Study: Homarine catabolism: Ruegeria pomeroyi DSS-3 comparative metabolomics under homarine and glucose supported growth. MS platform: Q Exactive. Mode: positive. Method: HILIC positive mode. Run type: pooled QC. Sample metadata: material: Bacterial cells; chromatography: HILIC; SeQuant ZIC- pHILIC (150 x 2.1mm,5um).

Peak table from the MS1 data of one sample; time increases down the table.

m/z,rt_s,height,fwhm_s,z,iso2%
142.0800,437,3.8e4,3,-,-
120.0777,437,3.5e4,11,-,-
64.0302,437,2.9e4,11,-,-
69.0454,437,2.2e4,2,-,-
225.1980,437,1.9e4,16,-,-
150.0582,437,1.1e5,12,-,-
60.0581,437,4.1e4,9,-,-
76.0763,437,2.3e4,6,-,-
86.1297,438,1.1e5,15,-,-
137.0819,438,4.5e4,8,-,-
85.3369,438,2.2e4,2,-,-
231.0543,438,5.1e4,10,-,-
162.0086,438,2.7e4,31,-,-
276.1076,438,2.6e4,8,-,-
202.2110,438,2.8e4,5,-,-
106.0752,438,2.1e4,5,-,-
67.1194,438,3.4e4,11,-,-
197.0410,439,3.0e4,7,-,-
396.3943,439,2.2e4,7,-,-
139.0915,439,2.1e4,23,-,-
316.1001,439,4.5e4,9,-,-
294.1179,440,3.1e4,9,-,-
90.0456,440,4.8e4,12,-,-
129.0660,440,2.1e4,9,-,-
85.1181,440,3.6e4,7,-,-
154.0766,440,3.1e4,1,-,-
250.0508,440,7.0e4,85,-,-
227.0650,440,2.9e4,7,-,-
88.0510,441,2.5e4,10,-,-
126.1588,441,2.4e4,4,-,-
212.1433,441,2.8e4,33,-,-
278.9029,441,1.9e4,10,-,-
87.1369,441,8.2e4,11,-,-
175.1013,442,6.8e4,15,-,-
202.0125,442,2.0e4,7,-,-
139.0945,442,2.1e4,9,-,-
151.0615,443,5.1e4,14,-,-
265.1362,443,3.0e4,10,-,-
142.0799,443,2.7e4,3,-,-
169.0720,443,1.9e4,13,-,-
220.1115,443,2.0e4,6,-,-
280.0975,443,2.3e4,6,-,-
142.0798,444,3.4e4,1,-,-
85.3371,444,2.4e4,6,-,-
123.0999,444,1.3e5,74,-,-
96.0812,444,2.4e4,67,-,-
384.3580,444,1.8e4,13,-,-
211.1691,444,1.7e4,8,-,-
454.3824,444,2.3e4,5,-,-
102.0342,444,2.0e4,14,-,-
445.1645,444,1.8e4,19,-,-
99.0251,445,5.6e4,12,-,-
228.0914,445,4.8e4,10,-,-
193.0946,445,3.2e4,59,-,-
62.9824,445,1.8e4,14,-,-
69.0705,445,2.0e4,14,-,-
211.0762,445,2.0e4,6,-,-
396.9157,445,1.9e4,7,-,-
155.0041,445,2.5e4,5,-,-
80.9484,445,2.0e4,8,-,-
142.0861,445,1.8e4,3,-,-
128.9535,445,1.7e4,17,-,-
133.1050,446,3.1e4,2,-,-
234.0924,446,6.1e4,9,-,-
99.0382,446,5.3e4,12,-,-
235.0803,446,3.3e4,59,-,-
236.0726,446,2.4e4,13,-,-
86.0969,446,1.4e5,18,-,-
232.0921,446,5.5e4,9,-,-
123.1169,446,1.7e4,10,-,-
133.0624,447,2.0e4,14,-,-
124.0869,447,2.7e4,10,-,-
400.8871,447,2.6e4,8,-,-
112.0760,447,1.8e4,19,-,-
235.0934,447,3.9e4,8,-,-
113.0540,447,2.1e4,10,-,-
97.0844,447,2.0e4,10,-,-
119.9916,448,3.7e4,7,-,-
158.0748,449,2.5e4,10,-,-
156.1382,449,1.8e4,5,-,-
67.0423,449,2.0e4,18,-,-
168.0655,449,2.0e4,18,-,-
106.0866,450,1.4e5,75,-,-
151.0956,450,2.0e4,3,-,-
64.0165,450,6.3e4,23,-,-
257.1495,450,1.8e4,4,-,-
148.0968,450,1.7e4,4,-,-
119.0834,450,1.7e4,7,-,-
107.0721,450,4.9e4,2,-,-
125.1073,450,3.9e4,72,-,-
142.1225,450,2.0e4,16,-,-
171.0844,451,3.0e4,13,-,-
126.1044,452,3.0e4,3,-,-
199.1270,452,2.0e4,4,-,-
142.0799,452,3.3e4,3,-,-
218.2113,452,1.7e4,3,-,-
474.8930,453,1.9e4,4,-,-
158.1539,453,1.8e4,14,-,-
126.1044,454,4.0e4,2,-,-
124.0758,454,1.8e4,2,-,-
193.1336,454,1.7e4,6,-,-
188.0319,454,2.3e4,12,-,-
142.8692,454,2.3e4,14,-,-
198.1275,454,2.1e4,7,-,-
176.0919,454,1.8e4,13,-,-
106.0751,455,2.1e4,17,-,-
180.1019,455,1.9e4,4,-,-
160.0969,455,1.8e4,4,-,-
181.1399,455,2.8e4,1,-,-
335.9848,455,2.8e4,12,-,-
179.1624,455,2.0e4,23,-,-
171.1378,455,1.8e4,12,-,-
124.8973,455,8.8e4,13,-,-
118.0519,455,7.1e4,2,-,-
69.0454,455,3.0e4,5,-,-
337.9827,455,2.8e4,11,-,-
117.0661,455,2.0e4,1,-,-
180.8844,455,2.6e4,5,-,-
169.2568,455,2.1e4,3,-,-
193.1583,455,2.0e4,2,-,-
137.1073,455,1.8e4,17,-,-
123.0918,456,6.1e4,5,-,-
125.1067,456,3.6e4,2,-,-
136.0757,456,2.4e4,5,-,-
342.2020,456,2.3e4,16,-,-
102.0342,456,2.7e4,3,-,-
135.0105,456,2.3e4,4,-,-
104.9684,456,2.2e4,11,-,-
96.0811,456,2.1e4,18,-,-
115.1231,456,1.9e4,4,-,-
313.1756,456,2.0e4,8,-,-
128.0706,456,1.9e4,7,-,-
127.0616,456,1.8e4,11,-,-
85.0765,456,2.9e4,8,-,-
224.1277,456,1.9e4,5,-,-
62.0730,457,2.9e4,5,-,-
151.0965,457,2.4e4,14,-,-
125.1070,457,3.3e4,3,-,-
172.1160,457,1.1e5,142,-,-
119.9914,457,9.5e4,12,-,-
126.1045,457,5.9e4,4,-,-
165.9878,457,5.9e4,13,-,-
150.9645,457,3.1e4,6,-,-
90.9164,457,2.0e4,10,-,-
107.0606,457,1.7e4,17,-,-
60.0581,458,7.8e4,20,-,-
108.0811,458,4.0e4,79,-,-
115.9479,458,3.7e4,9,-,-
167.9216,458,2.4e4,8,-,-
239.0644,458,4.7e4,9,-,-
105.0427,458,2.7e4,4,-,-
107.0716,458,2.6e4,5,-,-
165.9238,458,2.3e4,1,-,-
166.0861,458,2.2e4,19,-,-
145.9945,458,1.8e4,5,-,-
142.0862,458,1.7e4,3,-,-
104.0373,458,1.9e4,20,-,-
142.0800,458,3.8e4,6,-,-
136.9942,458,2.4e4,13,-,-
124.0748,458,1.8e4,5,-,-
107.0721,458,1.7e4,1,-,-
100.9371,459,4.6e4,11,-,-
400.8868,459,2.0e4,2,-,-
113.1076,459,8.0e4,20,-,-
152.0473,459,4.3e4,95,-,-
166.0498,459,3.1e4,34,-,-
123.1170,459,2.3e4,10,-,-
153.0737,459,2.3e4,29,-,-
140.8712,459,2.1e4,11,-,-
95.0244,459,1.0e5,231,-,-
123.0917,459,5.3e4,147,-,-
145.9854,459,3.0e4,9,-,-
151.0866,459,2.0e4,4,-,-
244.1904,459,1.8e4,2,-,-
126.0913,459,1.7e4,2,-,-
190.0499,459,4.6e4,14,-,-
123.0554,459,3.5e4,87,-,-
151.1311,459,2.4e4,1,-,-
135.0105,459,2.1e4,2,-,-
145.0971,459,1.8e4,2,-,-
391.9600,460,1.8e4,8,-,-
62.0730,460,3.6e4,3,-,-
172.0966,460,2.9e4,17,-,-
329.2795,460,2.3e4,12,-,-
208.1696,460,2.0e4,17,-,-
226.9613,460,1.8e4,8,-,-
106.9476,460,1.8e4,3,-,-
97.0652,460,1.7e4,18,-,-
180.3801,460,4.8e4,4,-,-
130.0499,460,2.0e4,2,-,-
124.1260,460,1.8e4,7,-,-
181.6458,460,4.2e4,7,-,-
157.1699,460,3.9e4,24,-,-
148.0392,460,2.3e4,10,-,-
163.0008,460,2.2e4,9,-,-
140.0342,461,2.8e4,8,-,-
136.0757,461,1.9e4,4,-,-
60.0581,461,6.7e4,7,-,-
88.1126,461,3.3e4,8,-,-
568.2954,461,2.6e4,5,-,-
154.0862,461,2.0e4,17,-,-
277.1990,461,1.0e5,101,-,-
313.1755,461,2.1e4,20,-,-
154.1339,461,1.7e4,22,-,-
124.4599,462,2.2e4,6,-,-
142.1226,462,2.1e4,12,-,-
226.1073,462,2.0e4,4,-,-
315.3004,462,1.8e4,6,-,-
164.1362,462,1.8e4,28,-,-
85.0514,462,1.7e4,5,-,-
128.0707,462,2.3e4,8,-,-
81.0453,462,9.2e4,2,-,-
100.0397,463,3.1e4,87,-,-
109.1016,463,1.9e4,2,-,-
229.1990,463,2.4e4,82,-,-
124.1731,463,1.9e4,1,-,-
392.2872,463,1.8e4,4,-,-
74.0607,463,4.2e4,85,-,-
142.0801,463,3.1e4,6,-,-
117.1138,463,2.0e4,3,-,-
133.0761,463,1.8e4,2,-,-
147.0804,463,1.8e4,3,-,-
111.0806,463,1.7e4,8,-,-
199.0375,463,5.5e4,36,-,-
81.0453,463,7.1e4,3,-,-
193.1584,463,2.0e4,5,-,-
198.1277,463,1.9e4,2,-,-
136.0758,463,1.9e4,2,-,-
148.0968,463,1.7e4,4,-,-
144.1019,464,1.1e5,18,-,-
222.1123,464,3.3e4,17,-,-
176.1394,464,4.2e4,22,-,-
144.0655,464,2.1e4,3,-,-
126.1045,465,1.2e5,8,-,-
138.0913,465,6.6e4,79,-,-
60.0581,465,6.4e4,8,-,-
125.1067,465,5.7e4,16,-,-
75.1004,465,3.9e4,33,-,-
102.0342,465,1.8e4,10,-,-
198.1277,466,1.9e4,6,-,-
120.1019,466,6.3e4,15,-,-
197.0395,466,5.4e4,34,-,-
396.3945,466,1.8e4,10,-,-
62.0730,467,5.9e4,5,-,-
141.0657,467,1.8e4,15,-,-
508.7909,467,1.7e4,14,-,-
126.1044,467,1.3e5,3,-,-
605.7431,467,2.2e4,18,-,-
62.0730,468,5.6e4,5,-,-
116.9848,468,3.6e4,17,-,-
117.1138,468,1.9e4,10,-,-
205.0972,468,5.9e4,21,-,-
310.8896,468,2.5e4,8,-,-
125.1095,468,3.4e4,11,-,-
123.7417,468,3.4e4,7,-,-
119.0835,468,3.2e4,14,-,-
124.4600,468,3.2e4,6,-,-
81.0453,469,7.9e4,3,-,-
114.9867,469,3.2e4,11,-,-
188.0706,469,5.9e4,23,-,-
124.0276,469,2.5e4,4,-,-
610.6988,469,1.8e4,12,-,-
603.7451,469,1.8e4,15,-,-
154.1226,469,1.7e4,5,-,-
607.7413,469,2.1e4,11,-,-
141.0337,470,3.2e4,14,-,-
100.1125,470,1.2e5,54,-,-
162.1103,470,3.8e4,22,-,-
130.0864,470,3.2e4,35,-,-
115.0949,470,2.4e4,32,-,-
191.0848,470,1.8e4,14,-,-
191.0893,470,8.6e4,23,-,-
81.0453,470,6.5e4,2,-,-
69.0454,470,2.4e4,10,-,-
138.0491,471,2.9e4,13,-,-
312.8875,471,1.8e4,18,-,-
152.0565,471,2.8e4,11,-,-
124.1731,472,2.4e4,4,-,-
140.1458,472,1.8e4,9,-,-
159.0916,472,2.1e4,19,-,-
307.0436,472,2.1e4,16,-,-
208.1159,472,9.4e4,23,-,-
269.0878,473,1.0e5,17,1,-
291.0697,473,6.9e4,17,1,-
133.0720,476,2.4e4,15,-,-
139.0501,478,6.8e4,4,-,-
138.1363,478,5.9e4,13,-,-
140.1459,481,1.9e4,4,-,-
158.0811,482,3.7e4,33,-,-
140.1459,482,1.8e4,1,-,-
178.0722,483,2.0e4,13,-,-
138.0912,483,5.1e4,10,-,-
175.1077,483,1.1e5,26,-,-
139.0501,485,6.5e4,4,-,-
138.1364,486,1.1e5,14,-,-
92.1314,486,2.9e4,14,-,-
199.1268,486,8.0e4,1,-,-
73.0767,486,5.4e4,1,-,-
568.2957,486,3.6e4,1,-,-
137.1302,487,3.5e4,12,-,-
93.1377,487,1.1e5,14,-,-
139.0501,488,6.9e4,1,-,-
140.1460,488,2.6e4,8,-,-
103.0870,490,1.2e5,1,-,-
102.0665,490,9.3e4,1,-,-
97.0765,490,8.8e4,1,-,-
89.0714,490,8.4e4,1,-,-
98.0717,490,8.3e4,1,-,-
568.2963,490,7.3e4,1,-,-
126.1026,490,6.2e4,1,-,-
117.0661,490,5.9e4,1,-,-
176.1393,490,5.7e4,1,-,-
76.0763,490,4.5e4,1,-,-
138.0549,490,4.5e4,1,-,-
117.1025,490,4.4e4,1,-,-
97.0844,490,4.3e4,1,-,-
182.1533,490,4.2e4,1,-,-
268.1038,490,4.0e4,1,-,-
115.0868,490,4.0e4,2,-,-
202.1802,490,3.7e4,2,-,-
99.0921,490,3.6e4,1,-,-
100.0509,490,3.2e4,2,-,-
126.0663,490,3.1e4,2,-,-
129.1023,490,2.5e4,1,-,-
145.0970,490,1.7e4,3,-,-
106.0528,491,2.4e4,29,-,-
142.0800,492,2.7e4,4,-,-
145.9855,492,1.8e4,38,-,-
138.0912,493,5.1e4,10,-,-
167.9217,493,2.1e4,24,-,-
126.8953,496,9.0e4,30,-,-
139.0501,497,8.6e4,8,-,-
102.0553,497,2.6e4,16,-,-
139.0501,498,8.4e4,1,-,-
335.9849,498,2.4e4,17,-,-
140.8712,498,2.1e4,23,-,-
261.1209,498,5.0e4,23,-,-
337.9827,498,2.2e4,22,-,-
316.1880,498,1.8e4,18,-,-
142.8692,498,2.2e4,26,-,-
117.0486,499,1.3e5,1,-,-
139.0178,499,1.1e5,29,-,-
97.0764,499,9.7e4,1,-,-
97.0843,499,9.3e4,1,-,-
111.0919,499,8.8e4,1,-,-
138.0548,499,8.5e4,1,-,-
268.1037,499,6.9e4,1,-,-
97.9917,499,5.4e4,7,-,-
320.1701,499,5.1e4,1,-,-
117.1024,499,4.6e4,1,-,-
109.0763,499,3.2e4,1,-,-
115.0868,499,2.7e4,1,-,-
100.0509,499,2.5e4,1,-,-
140.0818,499,2.4e4,3,-,-
129.1023,499,2.4e4,1,-,-
162.1124,499,1.9e4,1,-,-
122.0714,499,1.9e4,2,-,-
367.0938,499,1.8e4,5,-,-
123.0405,499,1.7e4,7,-,-
168.0689,499,1.7e4,3,-,-
88.0762,499,1.3e5,190,-,-
135.0845,499,1.9e4,15,-,-
120.0656,499,2.0e4,25,-,-
106.0752,499,1.8e4,19,-,-
176.0917,500,2.2e4,22,-,-
119.0834,501,2.1e4,39,-,-
138.0912,504,5.3e4,4,-,-
250.0508,505,4.8e4,35,-,-
138.0912,505,4.8e4,6,-,-
159.0763,505,2.5e4,16,-,-
139.0501,506,1.0e5,24,-,-
141.0657,506,2.5e4,14,-,-
235.0804,507,2.0e4,28,-,-
97.0764,510,1.3e5,1,-,-
111.0919,510,1.2e5,1,-,-
117.0486,510,1.1e5,1,-,-
85.1327,510,8.6e4,1,-,-
126.1026,510,8.6e4,1,-,-
320.1701,510,6.4e4,1,-,-
268.1038,510,5.9e4,2,-,-
136.0618,510,5.6e4,47,-,-
202.1800,510,5.5e4,1,-,-
117.1024,510,5.4e4,2,-,-
97.0844,510,5.0e4,1,-,-
115.0868,510,4.1e4,1,-,-
117.0661,510,3.7e4,1,-,-
109.0763,510,3.5e4,1,-,-
129.1023,510,3.2e4,2,-,-
140.0817,510,3.1e4,1,-,-
100.0509,510,3.1e4,1,-,-
99.0921,510,2.6e4,2,-,-
168.0689,510,2.6e4,1,-,-
122.0714,510,2.1e4,3,-,-
145.0971,510,1.9e4,2,-,-
128.0819,510,1.7e4,1,-,-
137.0457,510,1.7e4,2,-,-
266.0745,512,2.7e4,10,-,-
80.9484,512,7.1e4,34,-,-
292.0353,512,2.7e4,21,-,-
244.0928,512,1.2e5,16,-,-
